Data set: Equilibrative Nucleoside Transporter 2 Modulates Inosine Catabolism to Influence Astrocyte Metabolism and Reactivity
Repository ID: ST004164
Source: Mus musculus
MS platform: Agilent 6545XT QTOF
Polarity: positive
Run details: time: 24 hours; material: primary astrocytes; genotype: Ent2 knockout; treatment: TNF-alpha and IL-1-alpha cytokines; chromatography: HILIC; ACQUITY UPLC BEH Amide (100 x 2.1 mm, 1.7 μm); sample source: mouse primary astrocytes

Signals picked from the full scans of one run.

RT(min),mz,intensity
5.82,129.102,3.2e2
5.82,124.086,3.1e2
5.83,59.060,5.6e2
5.83,196.877,5.2e2
5.83,109.065,4.4e2
5.83,132.076,4.0e2
5.83,251.981,3.4e2
5.83,143.154,3.0e2
5.86,743.084,8.1e2
5.86,99.044,5.7e2
5.86,691.066,4.6e2
5.86,153.091,4.1e2
5.86,123.117,3.3e2
5.87,726.150,9.3e2
5.87,551.964,7.2e2
5.88,1036.975,5.8e2
5.88,1052.948,4.8e2
5.89,111.044,4.7e2
5.91,567.938,1.3e3
5.91,530.984,6.3e2
5.91,101.060,4.1e2
5.91,165.054,3.4e2
5.91,337.141,3.3e2
5.92,405.008,7.8e2
5.92,712.189,7.1e2
5.92,121.101,5.8e2
5.92,154.086,3.7e2
5.92,408.177,2.6e2
5.93,82.998,3.7e2
5.94,322.076,6.5e2
5.94,583.912,6.2e2
5.94,122.096,5.7e2
5.94,130.050,4.8e2
5.94,304.065,4.6e2
5.95,360.032,1.2e3
5.95,344.058,1.1e3
5.95,109.051,4.4e2
5.95,115.076,3.9e2
5.95,123.055,2.8e2
5.96,111.044,4.6e2
5.98,55.054,3.8e2
5.98,251.982,3.5e2
5.98,83.085,2.2e2
5.99,137.097,4.0e2
5.99,143.154,2.6e2
6.00,112.077,3.2e2
6.00,437.302,2.9e2
6.01,111.080,6.8e2
6.01,124.076,4.6e2
6.01,463.316,3.6e2
6.01,174.896,3.2e2
6.01,153.138,3.2e2
6.02,115.087,3.9e2
6.03,100.075,3.4e2
6.03,359.124,2.8e2
6.05,70.065,1.3e3
6.05,444.030,1.2e3
6.05,133.098,5.0e2
6.05,152.070,3.5e2
6.06,112.087,5.2e2
6.06,132.076,4.8e2
6.06,152.057,4.7e2
6.06,115.123,1.2e3
6.06,114.103,7.9e2
6.06,98.060,5.1e2
6.06,127.098,3.6e2
6.06,198.196,3.4e2
6.06,123.055,2.8e2
6.06,429.240,2.7e2
6.07,110.071,8.2e2
6.07,438.116,7.5e2
6.07,196.877,5.4e2
6.07,131.129,3.7e2
6.08,112.112,9.9e2
6.08,119.087,3.2e2
6.09,146.165,1.3e3
6.09,734.863,7.1e2
6.09,180.904,4.8e2
6.09,437.097,3.7e2
6.09,437.301,2.9e2
6.10,979.479,7.0e2
6.10,979.815,5.0e2
6.11,160.901,6.1e2
6.11,734.614,4.8e2
6.11,144.927,4.7e2
6.11,645.127,4.3e2
6.11,164.929,4.0e2
6.11,218.859,3.3e2
6.11,144.113,3.3e2
6.11,142.947,3.0e2
6.11,95.060,2.9e2
6.11,463.317,2.6e2
6.12,108.080,3.4e2
6.12,94.065,2.5e2
6.13,155.070,4.7e2
6.13,103.086,4.2e2
6.13,121.064,3.5e2
6.14,566.892,5.1e2
6.14,502.001,4.9e2
6.14,101.060,4.6e2
6.14,183.102,4.0e2
6.14,124.086,3.8e2
6.14,582.866,3.5e2
6.15,544.912,1.3e3
6.15,528.937,8.3e2
6.15,97.028,5.7e2
6.15,560.886,5.5e2
6.15,128.070,5.4e2
6.15,263.135,2.9e2
6.15,340.027,2.6e2
6.16,427.377,4.3e2
6.16,129.102,4.0e2
6.16,121.040,3.3e2
6.16,154.086,3.1e2
6.16,107.086,4.3e2
6.16,153.091,4.3e2
6.17,556.136,1.2e3
6.17,115.076,3.5e2
6.17,205.035,3.2e2
6.18,258.110,1.2e3
6.18,111.044,3.7e2
6.18,337.141,3.5e2
6.18,87.099,3.2e2
6.19,206.055,3.8e2
6.20,1097.123,2.9e2
6.21,744.080,1.4e3
6.21,484.116,8.7e2
6.21,669.076,5.7e2
6.21,408.177,3.2e2
6.21,550.124,2.7e2
6.23,307.083,9.7e2
6.23,673.094,9.7e2
6.23,308.090,4.9e2
6.23,689.068,3.0e2
6.24,84.045,1.0e3
6.24,130.050,9.6e2
6.24,90.935,4.7e2
6.24,119.087,2.9e2
6.24,446.134,2.9e2
6.25,657.121,8.8e2
6.25,109.064,4.7e2
6.25,73.084,3.2e2
6.26,110.096,7.5e2
6.26,169.086,5.1e2
6.26,180.998,4.6e2
6.26,235.060,3.2e2
6.26,375.097,7.5e2
6.26,359.123,4.4e2
6.26,123.055,4.0e2
6.26,165.054,3.5e2
6.26,463.317,3.2e2
6.26,98.060,2.8e2
6.27,103.955,1.3e3
6.27,105.954,6.0e2
6.27,205.035,3.6e2
6.27,137.097,3.3e2
6.27,695.076,3.2e2
6.29,125.096,4.0e2
6.31,123.116,3.3e2
6.31,142.142,2.8e2
6.31,111.080,5.6e2
6.31,156.147,3.3e2
6.33,543.928,4.9e2
6.33,527.953,4.6e2
6.33,629.242,3.2e2
6.34,505.971,1.3e3
6.34,521.945,6.7e2
6.34,99.099,3.5e2
6.34,124.086,2.9e2
6.34,195.138,2.8e2
6.35,124.076,4.7e2
6.36,95.024,8.8e2
6.36,125.071,4.0e2
6.36,119.087,3.3e2
6.38,107.086,3.4e2
6.39,147.113,1.3e3
6.39,113.060,5.1e2
6.40,85.065,5.1e2
6.41,203.223,4.4e2
6.41,180.904,4.1e2
6.41,164.929,3.9e2
6.41,425.362,3.9e2
6.41,67.055,3.9e2
6.41,421.328,3.5e2
6.41,108.080,3.1e2
6.41,176.875,3.1e2
6.42,183.148,3.7e2
6.42,73.085,3.7e2
6.44,123.055,3.0e2
6.44,250.987,2.9e2
6.46,561.952,1.0e3
6.46,144.138,4.4e2
6.46,583.933,7.3e2
6.46,98.976,6.2e2
6.46,152.057,3.3e2
6.47,567.959,5.6e2
6.49,113.046,7.0e2
6.50,182.079,7.3e2
6.50,200.094,7.0e2
6.50,154.085,3.4e2
